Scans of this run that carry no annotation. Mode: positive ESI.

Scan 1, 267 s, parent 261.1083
msms <- data.frame(mz = c(261.109, 215.023, 160.989, 179.001, 105.035, 123.074, 197.010, 147.117),
  intensity = c(100, 20, 13, 9, 8, 7, 7, 5))

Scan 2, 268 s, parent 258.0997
msms <- data.frame(mz = c(105.033, 163.074, 215.021, 197.010, 106.036, 164.078, 179.000, 95.049, 160.989, 216.027),
  intensity = c(100, 46, 17, 10, 7, 6, 5, 3, 3, 3))

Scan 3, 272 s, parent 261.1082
msms <- data.frame(mz = c(261.108, 215.021, 197.011, 105.033, 179.001, 216.024, 198.015, 106.036, 180.002, 219.013, 133.016, 233.035, 95.050, 160.991, 151.026, 193.016, 182.994, 217.018, 201.005, 229.035, 211.026, 115.005, 161.992, 112.991, 199.018, 212.029, 181.009, 77.038),
  intensity = c(100, 33, 20, 17, 14, 11, 7, 5, 5, 4, 4, 3, 3, 3, 3, 3, 3, 2, 2, 2, 2, 2, 2, 2, 2, 2, 1, 1))

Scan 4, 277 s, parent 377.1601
msms <- data.frame(mz = c(258.100, 215.021, 295.083, 197.010, 313.094, 179.000, 197.082, 105.033, 206.087, 160.990, 209.067, 145.069, 277.073, 191.058, 296.086, 233.032, 216.025, 255.052, 154.074, 259.101, 173.048, 198.014, 314.098, 319.047, 189.042, 289.130, 157.051, 163.073),
  intensity = c(100, 71, 51, 44, 30, 23, 23, 20, 12, 11, 11, 11, 10, 9, 6, 5, 5, 4, 4, 4, 4, 4, 4, 3, 3, 3, 2, 2))

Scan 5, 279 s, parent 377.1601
msms <- data.frame(mz = c(258.100, 215.021, 295.083, 197.010, 313.094, 197.082, 105.033, 179.000, 206.087, 209.067, 277.074, 191.058, 145.069, 160.991, 296.088, 255.053, 259.101, 233.032, 198.015, 216.025, 189.042, 314.095, 154.075, 149.059, 249.098, 163.076, 173.046, 237.045),
  intensity = c(100, 69, 44, 40, 26, 25, 25, 18, 15, 12, 10, 10, 8, 8, 8, 5, 5, 5, 4, 4, 4, 3, 3, 3, 3, 2, 2, 2))

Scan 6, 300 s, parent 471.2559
msms <- data.frame(mz = c(261.107, 233.076, 262.116, 227.126, 469.270, 247.083, 181.120, 259.089, 158.155, 163.075, 149.094, 171.106, 439.237, 137.095, 277.184, 468.240, 189.092, 83.086, 105.073),
  intensity = c(100, 23, 15, 11, 8, 6, 5, 5, 5, 5, 5, 5, 5, 5, 4, 4, 4, 4, 4))

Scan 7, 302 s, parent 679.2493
msms <- data.frame(mz = c(365.134, 337.103, 366.138, 338.105, 387.204, 351.211, 365.190, 353.228, 367.129, 247.084, 367.206, 385.191, 677.374, 369.159, 352.212, 525.165),
  intensity = c(100, 56, 21, 12, 9, 9, 5, 5, 4, 4, 4, 3, 3, 2, 2, 2))

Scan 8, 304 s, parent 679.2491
msms <- data.frame(mz = c(365.134, 337.103, 366.138, 338.107, 387.205, 351.208, 367.171, 365.086, 385.192, 369.190, 365.190, 677.371, 353.222, 367.130, 369.152, 335.178),
  intensity = c(100, 58, 24, 7, 6, 4, 3, 3, 3, 3, 3, 3, 3, 2, 2, 2))

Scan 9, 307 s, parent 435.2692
msms <- data.frame(mz = c(435.270, 433.255, 433.219, 105.030, 125.093, 215.023, 83.089, 417.260, 121.101, 151.111, 155.102, 163.073, 97.103),
  intensity = c(100, 26, 7, 4, 3, 3, 3, 3, 2, 2, 2, 2, 2))

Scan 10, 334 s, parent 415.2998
msms <- data.frame(mz = c(415.301, 413.284, 149.056, 413.232, 229.132, 105.031, 119.085, 285.063, 237.041),
  intensity = c(100, 9, 6, 4, 3, 3, 3, 3, 3))

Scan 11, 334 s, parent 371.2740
msms <- data.frame(mz = c(371.275, 147.045, 149.059, 369.262, 215.019, 107.086),
  intensity = c(100, 21, 19, 11, 11, 7))

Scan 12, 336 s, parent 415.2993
msms <- data.frame(mz = c(415.300, 413.283, 105.030, 149.056, 413.227, 141.088, 217.072),
  intensity = c(100, 12, 4, 4, 3, 3, 3))

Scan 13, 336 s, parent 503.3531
msms <- data.frame(mz = c(503.353, 501.321, 261.106, 501.285, 105.033, 262.112, 145.101, 233.076, 485.323, 155.106, 153.095),
  intensity = c(100, 8, 7, 6, 3, 3, 2, 2, 2, 2, 2))

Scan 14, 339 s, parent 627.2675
msms <- data.frame(mz = c(624.034, 627.271, 439.163, 227.125, 625.033, 453.178, 457.173, 625.317, 624.306, 213.112, 623.026, 471.186, 245.068, 401.146, 133.083, 171.104, 111.118, 407.054, 542.011, 337.104, 624.412, 440.165, 623.960, 279.230, 263.079, 595.444, 540.000, 249.066),
  intensity = c(100, 46, 25, 23, 17, 13, 12, 12, 11, 10, 8, 8, 7, 6, 6, 6, 6, 6, 6, 5, 5, 5, 5, 5, 4, 4, 4, 4))

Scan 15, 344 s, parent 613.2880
msms <- data.frame(mz = c(613.288, 425.181, 611.334, 453.178, 227.127, 263.079, 426.190, 471.187, 245.067, 303.112, 301.088, 337.101, 443.189, 133.086, 177.113, 365.130, 171.101, 89.060, 610.335, 245.141, 387.230, 455.188, 373.154, 301.138, 397.187, 141.089, 444.193, 211.092),
  intensity = c(100, 79, 37, 31, 26, 24, 24, 18, 14, 14, 13, 12, 10, 10, 9, 9, 8, 8, 7, 7, 6, 6, 6, 5, 5, 5, 5, 5))

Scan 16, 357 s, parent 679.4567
msms <- data.frame(mz = c(365.134, 679.458, 337.103, 366.138, 367.207, 338.105, 335.217, 677.445, 365.228, 365.189, 368.215, 367.140, 369.196, 385.191, 227.127, 363.123),
  intensity = c(100, 71, 49, 23, 14, 10, 9, 8, 5, 4, 3, 3, 2, 2, 2, 2))

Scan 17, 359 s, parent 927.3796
msms <- data.frame(mz = c(619.224, 927.383, 637.233, 469.043, 665.296, 620.231, 867.360, 807.341, 369.191, 868.368, 367.180, 617.334),
  intensity = c(100, 28, 12, 8, 7, 6, 6, 4, 4, 3, 3, 2))

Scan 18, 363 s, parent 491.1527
msms <- data.frame(mz = c(334.095, 149.059, 105.033, 475.105, 371.078, 335.098, 215.021, 389.089, 476.109, 285.063, 197.011, 150.062, 267.052, 345.064, 179.000, 106.036, 372.082, 273.075, 336.093),
  intensity = c(100, 61, 37, 28, 12, 10, 9, 8, 8, 8, 6, 6, 6, 3, 3, 3, 3, 2, 2))

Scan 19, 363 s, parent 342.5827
msms <- data.frame(mz = c(105.033, 149.059, 163.074, 150.984, 238.998, 283.024, 212.983, 106.037, 195.009, 168.992, 230.993, 150.062, 95.050, 265.010, 77.040, 176.997, 240.001, 257.007, 220.985, 213.985, 194.972, 284.030),
  intensity = c(100, 58, 20, 15, 15, 14, 14, 8, 8, 6, 6, 5, 4, 4, 4, 4, 3, 3, 3, 2, 2, 2))

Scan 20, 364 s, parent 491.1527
msms <- data.frame(mz = c(334.095, 149.059, 105.033, 475.105, 371.078, 215.021, 335.098, 285.063, 389.090, 476.108, 150.062, 197.010, 267.053, 106.036, 179.000, 273.076, 345.062, 336.094, 372.084, 160.991),
  intensity = c(100, 57, 40, 27, 11, 10, 9, 9, 9, 8, 6, 5, 4, 4, 4, 3, 3, 2, 2, 2))

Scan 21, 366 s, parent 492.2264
msms <- data.frame(mz = c(334.095, 149.059, 105.033, 475.107, 335.098, 285.062, 371.079, 389.089, 215.022, 267.052, 476.107, 184.072, 150.062, 373.225, 197.010, 106.036, 355.213, 179.000, 326.161, 345.061, 273.076, 372.083, 335.166, 160.990),
  intensity = c(100, 67, 38, 28, 11, 10, 10, 9, 8, 8, 7, 7, 7, 6, 5, 4, 4, 4, 4, 3, 3, 3, 3, 3))

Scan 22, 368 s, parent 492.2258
msms <- data.frame(mz = c(334.095, 149.059, 105.033, 475.104, 371.078, 335.098, 215.021, 389.090, 197.010, 285.060, 150.063, 476.111, 267.051, 184.073, 345.060, 372.081, 373.219, 326.167, 178.998),
  intensity = c(100, 64, 39, 25, 13, 12, 11, 9, 8, 8, 7, 6, 5, 5, 4, 3, 2, 2, 2))

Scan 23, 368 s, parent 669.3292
msms <- data.frame(mz = c(373.225, 391.233, 371.209, 669.329, 374.228, 355.214, 353.196, 389.220, 667.309, 353.077, 392.239, 372.210, 337.101, 261.097, 231.087, 375.231, 359.219, 149.058, 247.084, 354.200, 338.107),
  intensity = c(100, 31, 29, 16, 14, 10, 8, 7, 6, 6, 5, 5, 5, 4, 3, 3, 2, 2, 2, 2, 2))

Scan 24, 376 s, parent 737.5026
msms <- data.frame(mz = c(737.500, 734.324, 735.454, 337.102, 735.379, 735.320, 423.211, 365.137, 291.191, 366.139, 421.205, 424.218, 674.298, 338.108, 427.199, 337.236, 675.302, 411.178),
  intensity = c(100, 7, 7, 4, 4, 3, 3, 3, 3, 3, 3, 3, 2, 2, 2, 2, 2, 2))

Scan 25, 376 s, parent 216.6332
msms <- data.frame(mz = c(215.021, 105.033, 197.011, 179.002, 77.040, 160.991, 133.052, 175.023, 203.055, 213.121, 165.090),
  intensity = c(100, 66, 55, 26, 12, 11, 8, 7, 6, 6, 5))

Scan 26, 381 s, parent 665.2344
msms <- data.frame(mz = c(351.118, 337.103, 352.122, 338.106, 353.123, 371.210),
  intensity = c(100, 69, 20, 13, 3, 3))

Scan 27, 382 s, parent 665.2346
msms <- data.frame(mz = c(351.119, 337.103, 352.121, 338.107, 371.210, 353.129, 663.426),
  intensity = c(100, 71, 18, 14, 5, 2, 2))

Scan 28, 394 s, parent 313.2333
msms <- data.frame(mz = c(149.059, 105.033, 313.233, 150.062, 125.058),
  intensity = c(100, 34, 11, 7, 2))

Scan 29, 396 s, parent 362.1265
msms <- data.frame(mz = c(105.033, 163.074, 164.078, 215.020, 197.011, 106.037, 179.001, 160.991, 95.048),
  intensity = c(100, 74, 15, 12, 10, 8, 5, 3, 2))

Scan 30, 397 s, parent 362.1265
msms <- data.frame(mz = c(105.033, 163.074, 215.023, 164.077, 106.036, 197.011, 178.999),
  intensity = c(100, 76, 11, 8, 7, 6, 3))

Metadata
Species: Homo sapiens
MS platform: maXis
Preparation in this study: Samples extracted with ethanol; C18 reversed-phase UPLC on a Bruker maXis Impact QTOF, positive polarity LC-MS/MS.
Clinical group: healthy late preterm infant
Method: C18 RP-UPLC maXis Impact positive mode
Material: oral cavity swab
Tags: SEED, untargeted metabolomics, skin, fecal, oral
